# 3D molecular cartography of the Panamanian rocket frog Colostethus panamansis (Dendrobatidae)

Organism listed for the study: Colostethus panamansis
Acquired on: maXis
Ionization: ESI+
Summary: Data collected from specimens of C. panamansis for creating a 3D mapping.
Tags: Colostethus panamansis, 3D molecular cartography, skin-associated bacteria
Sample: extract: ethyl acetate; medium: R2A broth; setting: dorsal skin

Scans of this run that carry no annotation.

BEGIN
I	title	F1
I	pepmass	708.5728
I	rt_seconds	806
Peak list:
551.3774(1000)|663.5104(633)|607.4437(574)
495.3122(542)|608.4493(469)|552.3751(371)
664.5219(370)|496.3074(219)|553.3795(214)
439.2383(201)|708.5746(92)|665.5131(90)
609.4499(88)|591.4080(67)|651.3801(66)
687.5378(65)|317.1078(64)|419.1826(59)
229.0628(57)|120.9749(53)|589.1211(53)
253.1717(51)
END

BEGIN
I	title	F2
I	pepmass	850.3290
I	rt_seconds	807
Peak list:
355.0994(1000)|299.0853(602)|359.0606(602)
371.1329(551)|356.1013(439)|357.1014(321)
223.0821(252)|429.1378(248)|167.0685(211)
225.0596(165)|430.1249(160)|445.1691(155)
341.0466(154)|372.1365(151)|300.0938(147)
224.0882(134)|373.1172(124)|297.1046(118)
301.0822(116)|374.1231(113)|415.0745(102)
362.0683(99)
END

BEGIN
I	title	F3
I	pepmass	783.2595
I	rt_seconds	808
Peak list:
781.2528(1000)|783.2541(588)|124.0961(250)
301.0811(198)|355.1022(183)|358.0962(175)
357.1007(148)|299.0892(142)|302.0884(138)
361.0491(129)|362.0488(129)|356.1084(123)
359.0986(114)|343.0486(107)|359.0706(106)
781.6108(98)|360.0628(95)|430.1481(81)
300.0876(80)|375.1258(72)|287.0311(70)
416.0883(69)
END

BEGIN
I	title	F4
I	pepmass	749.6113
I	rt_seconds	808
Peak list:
749.6125(1000)|747.6232(121)|129.0634(114)
197.0972(104)|607.4546(94)|685.5011(91)
163.0965(84)|374.3240(77)|596.5283(73)
245.0898(72)|273.1026(72)|198.1004(67)
99.0860(66)|408.1848(66)|322.1557(64)
203.1193(64)|687.5152(64)|257.0578(63)
433.2143(62)|234.1088(61)|381.2721(61)
551.3701(60)
END

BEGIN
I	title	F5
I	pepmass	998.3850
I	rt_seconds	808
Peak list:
355.1122(1000)|299.0976(573)|371.1431(513)
429.1403(389)|359.0672(310)|356.1127(221)
223.0879(214)|357.1041(209)|445.1680(204)
372.1400(201)|300.0984(174)|281.0831(165)
430.1351(147)|373.1334(123)|239.1273(122)
167.0721(117)|360.0707(114)|285.0400(102)
361.0706(94)|342.0570(86)|362.0646(86)
503.1689(83)
END

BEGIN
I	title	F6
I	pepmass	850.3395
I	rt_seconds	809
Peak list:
355.1103(1000)|299.0984(399)|223.0920(366)
359.0704(202)|356.1081(194)|285.0349(192)
373.1463(180)|430.1336(166)|300.0942(157)
357.1126(154)|372.1447(151)|431.1347(128)
371.1512(104)|503.1671(102)|429.1418(97)
343.0572(92)|297.1076(88)|359.0385(87)
269.0040(81)|361.0634(80)|447.1689(78)
375.1147(77)
END

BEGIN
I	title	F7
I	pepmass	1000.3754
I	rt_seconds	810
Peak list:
355.1075(1000)|371.1425(473)|299.0936(463)
359.0678(389)|357.1057(342)|356.1105(302)
429.1320(270)|373.1374(209)|285.0415(193)
360.0678(185)|445.1733(173)|223.0894(171)
372.1396(154)|225.0714(151)|300.0980(147)
167.0738(130)|431.1317(130)|430.1312(109)
239.1176(97)|341.0521(88)|361.0601(80)
281.0883(80)
END

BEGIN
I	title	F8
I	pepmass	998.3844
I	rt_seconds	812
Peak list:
355.0984(1000)|371.1341(583)|429.1240(490)
299.0878(457)|356.1011(453)|359.0603(369)
373.1153(337)|430.1299(225)|360.0599(187)
445.1602(180)|223.0844(173)|357.0987(170)
225.0656(150)|431.1254(145)|300.0871(131)
446.1703(130)|281.0763(129)|372.1417(123)
297.1078(121)|447.1679(107)|361.0541(86)
239.1160(85)
END

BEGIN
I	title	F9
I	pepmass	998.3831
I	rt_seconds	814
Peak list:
355.0983(1000)|359.0612(705)|429.1264(497)
299.0905(435)|356.1025(401)|371.1308(315)
357.0974(235)|373.1245(215)|239.1176(194)
445.1627(187)|430.1238(159)|360.0581(157)
372.1330(154)|297.1066(141)|301.0851(141)
431.1169(139)|285.0327(137)|223.0815(135)
300.0879(116)|337.1360(109)|281.0712(106)
225.0633(83)
END

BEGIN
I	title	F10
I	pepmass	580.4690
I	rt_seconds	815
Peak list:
580.4696(1000)|380.2764(125)|267.1433(95)
255.1456(76)|309.1985(76)|163.0951(73)
563.4626(72)|281.3310(68)|130.0800(67)
228.9854(67)|360.3616(66)|281.1224(65)
251.0513(64)|233.0602(63)|314.0741(63)
443.0150(63)|487.2429(63)|537.0550(62)
524.1550(61)|173.1478(59)|473.3504(59)
241.1334(58)
END

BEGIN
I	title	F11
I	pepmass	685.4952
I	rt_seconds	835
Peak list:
685.4982(1000)|285.0392(102)|237.1309(95)
123.0855(75)|323.1631(69)|359.0547(69)
511.1994(68)|351.3123(65)|329.1300(64)
223.0769(62)|274.0052(61)|287.1503(60)
342.0597(58)|208.9035(57)|615.5731(54)
216.9398(53)|385.2017(51)|355.1073(51)
162.9908(50)|330.9351(50)|251.1133(50)
431.2035(49)
END

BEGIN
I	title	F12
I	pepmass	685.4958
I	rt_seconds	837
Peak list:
615.5730(1000)|119.0967(784)|683.6600(777)
297.0125(678)|512.1993(643)|250.9549(637)
123.0523(630)|419.0458(630)|286.9849(623)
530.1103(623)|102.1340(615)|193.0975(609)
248.0093(602)|592.3082(595)|359.0516(587)
383.0931(587)|177.1214(581)|683.3321(581)
245.0913(574)|317.0683(559)|452.0389(559)
450.1901(553)
END

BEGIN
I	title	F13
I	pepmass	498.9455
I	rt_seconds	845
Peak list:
158.9763(1000)|226.9704(315)|132.9961(139)
172.0595(97)|497.4404(96)|451.3040(90)
160.9791(84)|248.0121(72)|227.0353(54)
351.2507(52)|190.0636(50)|206.9310(50)
161.0326(49)|375.2870(48)|213.0216(46)
222.0306(44)|440.2357(43)|457.1759(42)
275.1550(42)|484.2358(42)|314.0667(40)
244.1313(39)
END

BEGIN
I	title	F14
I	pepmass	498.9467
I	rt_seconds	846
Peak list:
226.9701(1000)|158.9764(979)|248.0100(232)
497.4187(82)|98.9269(64)|451.3012(60)
222.0301(57)|253.1778(57)|162.0599(54)
227.9756(53)|124.0942(52)|263.0601(52)
298.0519(50)|437.2408(48)|228.9709(45)
176.0813(43)|319.0165(43)|379.2069(43)
454.2613(42)|248.1276(41)|273.0703(41)
339.1771(41)
END

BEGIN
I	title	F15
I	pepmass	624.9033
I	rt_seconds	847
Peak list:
622.0844(1000)|226.9684(258)|623.0866(181)
216.9406(174)|540.0540(129)|158.9778(116)
478.0263(65)|218.9361(54)|352.9273(41)
558.0623(38)|476.0307(30)|394.0039(30)
END

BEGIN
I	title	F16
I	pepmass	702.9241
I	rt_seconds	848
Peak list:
226.9704(1000)|158.9765(190)|362.9563(119)
227.9772(55)|294.9610(36)|430.9565(35)
END

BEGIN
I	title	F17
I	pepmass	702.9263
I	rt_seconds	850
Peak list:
226.9710(1000)|158.9770(235)|362.9584(187)
430.9498(65)|294.9656(43)|227.9727(32)
END

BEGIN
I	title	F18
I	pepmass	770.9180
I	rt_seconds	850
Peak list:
226.9706(1000)|158.9775(174)|362.9565(172)
430.9509(130)|294.9666(82)|227.9720(36)
END

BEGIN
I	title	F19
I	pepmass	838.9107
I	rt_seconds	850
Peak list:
226.9709(1000)|430.9531(504)|362.9569(484)
294.9637(168)|158.9769(118)|498.9443(86)
227.9751(44)|566.9343(35)|363.9634(33)
END

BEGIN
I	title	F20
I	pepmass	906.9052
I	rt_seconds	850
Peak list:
226.9717(1000)|430.9518(605)|362.9557(554)
498.9427(179)|566.9369(121)|158.9774(103)
294.9661(96)|431.9587(53)|227.9736(51)
634.9285(39)|702.9385(33)
END

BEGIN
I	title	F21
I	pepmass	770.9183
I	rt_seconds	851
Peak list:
226.9710(1000)|362.9559(244)|430.9503(174)
158.9790(167)|227.9756(55)|294.9628(44)
498.9409(32)
END

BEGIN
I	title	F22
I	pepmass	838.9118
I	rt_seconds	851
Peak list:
226.9713(1000)|362.9572(412)|430.9517(317)
158.9766(121)|294.9636(75)|498.9446(70)
227.9749(54)|566.9407(32)
END

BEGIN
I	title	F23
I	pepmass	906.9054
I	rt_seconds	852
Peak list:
226.9718(1000)|362.9590(581)|430.9559(459)
498.9485(178)|566.9454(151)|158.9794(149)
634.9339(70)|294.9636(68)|702.9338(58)
431.9565(44)|363.9609(33)
END

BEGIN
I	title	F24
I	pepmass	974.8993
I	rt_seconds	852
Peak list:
226.9715(1000)|430.9520(806)|362.9581(571)
498.9497(307)|566.9390(150)|294.9663(113)
634.9330(94)|158.9780(87)|702.9246(84)
431.9568(59)|770.9146(53)|363.9507(41)
227.9738(34)
END

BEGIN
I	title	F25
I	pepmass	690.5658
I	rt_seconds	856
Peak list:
549.5342(1000)|550.5391(296)|551.5455(128)
237.2430(76)|280.2874(66)|239.2591(62)
313.3024(58)|219.2338(40)|95.0940(39)
109.1110(37)|552.5502(33)
END

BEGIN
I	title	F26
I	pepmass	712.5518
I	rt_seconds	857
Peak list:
164.0215(1000)|571.5237(692)|549.5366(558)
712.5515(541)|120.9763(516)|575.5540(511)
669.5054(371)|572.5258(325)|550.5391(295)
670.5084(201)|239.2592(138)|237.2447(114)
551.5495(114)|182.0356(94)|413.2349(76)
219.2283(70)|576.5477(64)|415.2642(61)
671.5123(57)|216.9344(54)|265.2722(53)
573.5360(51)
END

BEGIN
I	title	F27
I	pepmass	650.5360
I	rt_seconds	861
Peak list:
509.5026(1000)|510.5093(434)|511.5111(144)
211.2218(114)|268.2913(73)|554.2339(70)
119.0970(64)|446.1123(64)|252.1148(63)
164.9487(62)|172.9894(62)|240.9425(58)
414.9830(56)|593.0281(54)|201.0370(54)
225.1081(53)|274.9691(53)|206.1561(52)
438.1594(52)|156.9737(52)|119.0013(51)
355.1936(51)
END

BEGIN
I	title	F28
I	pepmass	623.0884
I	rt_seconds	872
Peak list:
540.0548(1000)|623.0897(961)|478.0308(418)
558.0669(294)|476.0364(280)|394.0044(236)
456.0278(197)|416.0104(179)|414.0181(163)
541.0593(139)|331.9833(125)|351.9926(102)
458.0182(77)|289.9663(70)|333.9798(69)
311.9738(63)|373.9979(60)|287.9724(56)
559.0704(54)|245.9579(50)|126.0031(49)
269.9589(48)
END

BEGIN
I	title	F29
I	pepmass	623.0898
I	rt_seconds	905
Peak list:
623.0869(1000)|540.0547(871)|478.0318(351)
558.0644(263)|476.0365(192)|394.0036(191)
456.0277(190)|414.0133(145)|416.0100(136)
541.0499(122)|351.9908(84)|331.9833(78)
458.0247(57)|479.0354(51)|289.9689(47)
329.9864(47)|269.9596(45)|396.0060(42)
126.0033(41)|373.9967(39)|353.9906(37)
311.9718(37)
END

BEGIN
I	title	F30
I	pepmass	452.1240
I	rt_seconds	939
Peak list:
240.0934(1000)|194.0833(583)|176.0721(376)
222.0793(327)|211.1297(154)|192.0627(118)
111.1072(100)|98.0536(85)|364.2961(77)
393.1859(75)|152.0673(75)|204.0583(72)
137.0765(71)|229.0728(70)|375.6694(70)
225.1242(64)|241.0973(59)|209.0129(58)
243.1635(57)|309.2054(57)|386.0358(57)
148.1236(56)
END

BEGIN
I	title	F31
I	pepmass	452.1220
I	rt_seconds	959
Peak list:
240.0939(1000)|194.0834(645)|222.0827(462)
204.0696(267)|152.0712(194)|176.0715(172)
223.0818(141)|241.1040(105)|192.0635(63)
204.0452(57)|134.0854(56)|97.0384(54)
255.0612(53)|195.0769(52)|222.1163(51)
225.1143(46)|263.9302(46)|238.0051(44)
421.1779(44)|378.6897(43)|110.0791(42)
177.0773(41)
END

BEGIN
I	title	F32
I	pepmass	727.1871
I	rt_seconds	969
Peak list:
152.0685(1000)|364.0932(272)|153.0705(112)
365.1031(49)|135.0388(37)|152.1183(35)
END

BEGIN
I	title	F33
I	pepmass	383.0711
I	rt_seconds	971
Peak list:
152.0699(1000)|306.0193(598)|288.0038(472)
174.0539(345)|135.0477(186)|381.1702(154)
120.9727(132)|289.0028(127)|235.0208(114)
324.0369(97)|284.1176(73)|269.9910(70)
310.0083(68)|169.0305(67)|141.0748(65)
153.0763(65)|119.0132(60)|201.1173(58)
348.9027(58)|217.0110(57)|304.0665(57)
170.9261(55)
END

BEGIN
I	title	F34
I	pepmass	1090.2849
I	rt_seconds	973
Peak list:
364.0959(1000)|152.0680(313)|727.1830(229)
365.0988(122)|366.1019(32)|728.1887(30)
END

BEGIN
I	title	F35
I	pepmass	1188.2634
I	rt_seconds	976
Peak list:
364.0984(1000)|727.1942(447)|152.0679(439)
728.1829(200)|365.1076(178)|386.0638(88)
729.1788(75)|727.3785(61)|515.1547(61)
188.1048(53)|1090.2825(51)|368.1014(48)
1092.2965(47)|655.0370(46)|146.0950(44)
526.0295(43)|945.2399(42)|959.5925(40)
382.1187(39)|809.1132(37)|245.1239(37)
126.9144(36)
END

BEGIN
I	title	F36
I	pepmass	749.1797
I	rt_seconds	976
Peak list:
152.0686(1000)|386.0839(698)|174.0520(493)
364.0945(272)|664.2512(248)|153.0718(192)
387.0888(169)|553.1096(100)|125.0815(90)
438.0764(82)|306.0168(80)|386.0061(78)
622.0722(71)|245.0946(68)|624.0981(68)
162.0388(65)|596.0618(65)|463.1890(64)
362.0895(63)|583.1525(62)|616.0947(61)
171.0851(60)
END

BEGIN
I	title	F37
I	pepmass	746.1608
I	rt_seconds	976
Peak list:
152.0679(1000)|364.0980(539)|386.0801(490)
174.0553(291)|485.2241(120)|622.0767(120)
153.0750(97)|127.0858(87)|693.6221(81)
667.1098(79)|384.0539(79)|636.0918(71)
270.1250(69)|463.2524(67)|541.7241(67)
323.1204(66)|357.2607(65)|707.8000(64)
128.0778(63)|352.6762(63)|598.0706(60)
550.3207(58)
END

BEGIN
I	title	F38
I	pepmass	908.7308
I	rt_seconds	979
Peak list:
364.0978(1000)|152.0665(502)|727.1862(347)
365.0984(160)|174.0515(90)|728.1931(76)
666.0690(61)|169.1086(55)|436.1186(55)
386.0864(54)|275.1176(48)|314.1482(47)
195.0230(47)|355.1024(45)|627.9636(44)
593.2595(42)|598.5986(41)|359.2194(40)
364.0273(40)|696.3347(39)|796.1269(38)
254.0320(37)
END

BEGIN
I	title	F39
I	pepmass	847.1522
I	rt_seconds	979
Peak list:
386.0794(1000)|152.0695(335)|364.1008(220)
765.1224(141)|387.0867(140)|749.1743(106)
808.0804(100)|312.1471(82)|270.1035(78)
772.9660(76)|390.1865(75)|608.5563(74)
388.0579(72)|766.1392(69)|174.0603(67)
467.1234(64)|464.2709(61)|640.5566(61)
765.1787(61)|608.0406(60)|314.1795(59)
192.0613(58)
END

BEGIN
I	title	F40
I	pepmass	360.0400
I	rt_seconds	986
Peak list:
152.0684(1000)|153.0763(125)|153.0578(117)
97.0331(97)|135.0476(79)|336.1592(58)
165.0618(53)|240.0679(52)|296.8845(50)
253.0432(49)|236.0447(46)|260.0925(46)
356.0057(46)|269.0157(46)|318.9658(44)
325.1405(44)|299.0176(43)|108.0515(43)
316.9367(43)|166.1004(42)|300.1295(42)
233.1067(40)
END

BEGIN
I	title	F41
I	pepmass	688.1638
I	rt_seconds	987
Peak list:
152.0702(1000)|364.0992(255)|153.0712(106)
END

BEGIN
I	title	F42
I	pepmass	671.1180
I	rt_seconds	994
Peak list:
347.0557(1000)|152.0688(292)|235.0253(230)
623.0684(143)|622.0781(118)|353.7347(107)
253.0244(89)|324.9275(85)|153.0799(82)
479.1798(80)|602.8300(75)|222.0803(74)
348.0834(73)|194.0724(71)|136.9109(68)
227.0980(68)|635.4348(67)|215.0016(66)
112.0516(64)|651.0406(64)|366.1192(63)
471.2504(63)
END

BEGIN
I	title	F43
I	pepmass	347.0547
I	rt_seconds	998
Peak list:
152.0686(1000)|136.0732(317)|120.9709(143)
177.0154(64)|239.0886(64)|251.0878(62)
235.0176(61)|296.8888(55)|153.0452(55)
110.0421(54)|187.0723(54)|135.0442(52)
153.0747(51)|195.0211(49)|210.9040(48)
187.9953(46)|251.9638(46)|193.0092(45)
107.0920(44)|286.0329(44)|137.0556(43)
233.1038(43)
END

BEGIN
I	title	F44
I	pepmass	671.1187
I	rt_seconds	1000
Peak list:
347.0547(1000)|152.0702(324)|235.0161(113)
623.0964(63)|153.0709(54)|112.0622(53)
622.0836(53)|120.9747(50)|623.0701(45)
174.0195(41)|135.0641(37)|97.0359(35)
128.0554(35)|213.0327(34)|177.0036(34)
348.0616(34)|147.0943(33)|540.1142(33)
267.9326(32)|480.0612(32)|622.3713(32)
495.1488(31)
END

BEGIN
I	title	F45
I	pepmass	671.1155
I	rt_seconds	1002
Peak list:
152.0705(1000)|347.0558(909)|235.0170(176)
348.0602(106)|153.0711(83)|267.0807(77)
622.0851(73)|456.9912(64)|124.0536(58)
119.0149(55)|248.0997(52)|120.9793(51)
270.1185(51)|226.9005(49)|458.7415(48)
190.0744(46)|166.1216(46)|556.9728(46)
366.9128(43)|623.0743(42)|192.1158(41)
241.1418(40)
END

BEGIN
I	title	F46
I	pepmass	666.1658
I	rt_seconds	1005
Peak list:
622.0825(1000)|623.0788(222)|325.0710(171)
143.0925(86)|152.0678(79)|227.0898(70)
476.0293(67)|164.9339(63)|320.1840(59)
112.0594(58)|177.0083(58)|97.0426(56)
540.1112(54)|213.0360(54)|415.9923(54)
243.0274(53)|571.9861(53)|97.0590(51)
366.9054(50)|469.1646(48)|483.8688(48)
545.0010(48)
END

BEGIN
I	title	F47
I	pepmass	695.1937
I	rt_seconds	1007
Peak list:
152.0680(1000)|622.0828(713)|136.0751(156)
623.0830(141)|348.1028(137)|482.9854(96)
174.0561(94)|540.0478(85)|153.0730(63)
219.0221(61)|382.1376(58)|153.0509(57)
152.1644(56)|266.0934(56)|394.9964(56)
524.8922(53)|124.9433(52)|329.8722(51)
154.1751(50)|519.9520(49)|543.1176(48)
211.1691(47)
END

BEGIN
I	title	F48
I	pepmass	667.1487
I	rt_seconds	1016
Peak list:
622.0878(1000)|152.0704(252)|623.0752(174)
540.0526(129)|153.0766(83)|518.1077(76)
334.0190(59)|478.0194(58)|392.9568(54)
613.7580(52)|624.0905(52)|354.1002(51)
517.1427(50)|97.0363(48)|476.8060(48)
558.0693(47)|227.1103(46)|571.1852(46)
END

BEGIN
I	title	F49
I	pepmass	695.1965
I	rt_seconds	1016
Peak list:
152.0706(1000)|622.0850(701)|348.0963(250)
369.0391(69)|174.0554(68)|349.1037(62)
623.0852(61)|386.0473(54)|542.1077(53)
122.0198(47)|540.0597(47)|370.0790(42)
544.1508(41)|597.2648(40)|345.9990(40)
204.9158(38)|506.0256(38)|451.2833(36)
371.0871(35)|412.8420(35)|541.0607(35)
622.2186(35)
END

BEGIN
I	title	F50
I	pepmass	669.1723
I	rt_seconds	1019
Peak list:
622.0826(1000)|152.0684(541)|623.0833(131)
112.0611(110)|504.8358(52)|393.9972(48)
456.0124(45)|510.1763(43)|457.9804(40)
540.0474(39)|332.1467(38)|387.0072(38)
318.0078(38)|174.0540(37)|190.1199(36)
491.0471(36)|649.2113(36)|136.0477(35)
497.6756(35)|564.0687(34)|357.2116(34)
186.1085(33)
END

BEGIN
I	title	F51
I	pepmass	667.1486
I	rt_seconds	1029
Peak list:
622.0811(1000)|540.0461(121)|623.0850(108)
116.0610(100)|152.0719(81)|174.0545(71)
420.9077(67)|155.1009(66)|662.9359(66)
479.1433(64)|386.0363(61)|396.0788(61)
112.0365(60)|507.0007(59)|621.8763(57)
479.0477(53)|624.0857(52)|413.8957(51)
559.3248(51)|420.1187(48)|457.9671(48)
478.0435(48)
END

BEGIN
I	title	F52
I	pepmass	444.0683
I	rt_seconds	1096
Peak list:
152.0699(1000)|130.0624(172)|153.0683(130)
167.0658(111)|154.0590(67)|236.0480(64)
224.9463(63)|138.0774(56)|185.1421(53)
299.1003(53)
END

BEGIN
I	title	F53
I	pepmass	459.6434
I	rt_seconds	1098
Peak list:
152.0699(1000)|136.0732(477)|112.0604(240)
97.0379(207)|420.1149(121)|348.1023(99)
175.0745(69)|268.1254(62)|245.1454(60)
380.0771(60)|379.1936(58)|319.1765(56)
270.1248(55)|330.0987(54)|175.1420(53)
130.0596(52)|251.1095(52)|102.0682(49)
135.0409(49)|374.2064(48)|434.2563(48)
322.1494(46)
END

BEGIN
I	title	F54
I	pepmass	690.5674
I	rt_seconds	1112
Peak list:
549.5361(1000)|550.5408(530)|109.1114(225)
622.0918(190)|551.5555(156)|152.0680(122)
238.2428(117)|279.1354(114)|193.1022(111)
314.3053(106)|542.1198(99)|237.2396(98)
313.2966(94)|342.1268(86)|282.3047(84)
317.0999(82)|404.2051(81)|164.0592(81)
278.1635(78)|641.2102(77)|283.1674(74)
314.9817(74)
END

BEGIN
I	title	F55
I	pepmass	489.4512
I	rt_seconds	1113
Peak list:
444.3871(1000)|489.4492(462)|446.3882(167)
197.1430(155)|445.3990(150)|426.3695(118)
190.1077(94)|181.1042(85)|355.6501(76)
429.0514(76)|283.1298(70)|294.0075(70)
332.1645(69)|444.2513(69)|356.2301(68)
165.0723(66)|265.1136(66)|386.2294(64)
393.1076(64)|132.9920(60)|167.0979(59)
155.0923(56)
END

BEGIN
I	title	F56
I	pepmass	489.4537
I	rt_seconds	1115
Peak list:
444.3837(1000)|445.3979(425)|489.4595(297)
446.3955(225)|426.3765(128)|249.1419(115)
471.4268(113)|443.1573(111)|169.1136(106)
197.1472(94)|142.9509(91)|330.1995(88)
467.2399(86)|179.0447(81)|409.1813(81)
133.0971(80)|302.1720(78)|154.0592(76)
346.1994(75)|447.3787(75)|221.1288(74)
309.0657(73)
END

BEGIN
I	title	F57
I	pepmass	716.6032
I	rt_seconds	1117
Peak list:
575.5580(1000)|576.5562(260)|578.5720(215)
577.5589(207)|97.1113(194)|265.2717(115)
413.2115(109)|193.1553(109)|109.1121(105)
363.9797(95)|174.0520(87)|393.1041(84)
290.1677(76)|184.9824(75)|407.2195(74)
449.1619(72)|598.1713(72)|195.1902(72)
268.2905(71)|374.9342(70)|621.1770(70)
95.0903(69)
END

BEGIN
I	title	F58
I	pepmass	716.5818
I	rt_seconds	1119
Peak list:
575.5496(1000)|576.5590(486)|577.5656(406)
239.2512(106)|393.0522(94)|280.2811(93)
219.2284(91)|135.1283(90)|211.1269(86)
361.1992(84)|639.2726(83)|164.0243(81)
95.0930(80)|149.1410(77)|587.2529(77)
171.1288(75)|137.1396(71)|355.0934(70)
714.3375(67)|184.0983(67)|479.0833(67)
577.0177(67)
END

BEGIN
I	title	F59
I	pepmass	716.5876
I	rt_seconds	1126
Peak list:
575.5590(1000)|576.5566(465)|577.5673(423)
578.5767(101)|123.1258(74)|149.1441(66)
265.2802(61)|339.3175(61)|237.2366(60)
414.2197(51)|578.5090(47)|575.6288(45)
169.0753(43)|420.1454(39)|713.5557(39)
98.0727(38)|714.3641(38)|110.1268(37)
307.0434(36)|264.2860(35)|321.3132(35)
575.4540(33)
END

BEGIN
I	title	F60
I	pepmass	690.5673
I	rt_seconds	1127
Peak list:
549.5378(1000)|550.5423(440)|551.5442(121)
239.2600(71)|280.2868(68)|237.2397(63)
240.2566(38)|95.0937(35)|552.5547(34)
238.2448(31)
END

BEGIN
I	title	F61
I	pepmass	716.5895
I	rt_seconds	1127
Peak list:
575.5542(1000)|577.5688(514)|576.5611(300)
578.5747(147)|149.1438(58)|123.1289(53)
280.2932(50)|109.1085(47)|311.2834(37)
247.2799(36)|279.1481(34)|313.3118(31)
239.2617(31)
END

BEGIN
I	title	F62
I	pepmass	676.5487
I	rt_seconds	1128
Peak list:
535.5171(1000)|536.5194(411)|311.2864(141)
225.2398(98)|237.2409(94)|268.1098(90)
122.1157(89)|564.2242(87)|123.0516(80)
461.1678(77)|235.0093(76)|229.1080(73)
357.2122(69)|152.0688(68)|210.1543(67)
120.9782(66)|613.3605(66)|242.1419(64)
537.5248(64)|188.0937(64)|247.0551(63)
269.0512(63)
END

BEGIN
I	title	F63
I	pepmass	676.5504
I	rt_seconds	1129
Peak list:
535.5187(1000)|536.5236(633)|537.5115(281)
280.2949(129)|565.2308(104)|148.0228(100)
99.0574(99)|123.1249(95)|288.1032(89)
377.1153(85)|143.0391(83)|277.0682(83)
313.0123(81)|307.1735(80)|399.1210(80)
433.2531(80)|310.7213(77)|238.2560(76)
203.1204(74)|674.5038(73)|96.1035(73)
312.1232(72)
END
